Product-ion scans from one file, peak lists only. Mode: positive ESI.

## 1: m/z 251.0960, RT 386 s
204.0913/20;191.0707/20;162.0693/33;148.0519/29;147.0446/100;138.0588/26;135.0819/22;131.0519/26;128.0639/32;127.0547/29;126.0553/68;121.0657/57;120.0510/22;119.0503/88;117.0690/28;115.0544/35;105.0685/41;103.0540/33

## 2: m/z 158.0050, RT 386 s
158.0036/20;135.9490/5;133.1026/5;130.0075/5;125.0023/22;119.0855/9;116.9760/8;106.9921/100

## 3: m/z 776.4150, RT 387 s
776.4092/15;261.1340/10;207.1390/5;205.0905/11;204.0877/100;186.0767/4

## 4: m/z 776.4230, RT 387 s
261.1369/5;207.1392/6;205.0915/11;204.0882/100;186.0776/19;168.0662/13;147.1174/5;138.0551/9;126.0557/24

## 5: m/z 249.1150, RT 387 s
191.0736/48;175.0764/24;161.0618/26;158.0764/23;147.0829/25;147.0464/36;145.0664/68;131.0508/25;130.0769/36;129.0694/70;128.0632/43;126.0559/27;121.0652/24;117.0708/37;116.0638/27;115.0549/100;105.0715/54;103.0546/35

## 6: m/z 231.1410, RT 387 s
231.1426/100;217.1605/2;217.1276/1;213.1325/2;205.0905/1;203.1497/1;193.1261/2;189.1674/1;189.0918/1;185.1358/1;175.0799/3;173.0987/1;163.0784/3;162.0645/1;161.1356/2;161.0627/8;149.0620/8;105.0713/1

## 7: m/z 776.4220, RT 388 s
776.4155/17;205.0921/7;204.0893/100;186.0785/14;168.0684/11;138.0563/10;126.0571/22;111.0225/7;102.0358/6

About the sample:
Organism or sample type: Fungi
Instrument: Xevo G2-S QTof
Study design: Metabolomic profiling of a collection of fungal isolates from the Brazilian Amazon, analysed by LC-MS for molecular networking. No experimental groups or comparisons are defined.
Method: Xevo G2-S QTof
Setting: Brazilian Amazon
Dataset: Metabolomic data of Fungus from Brazilian amazon
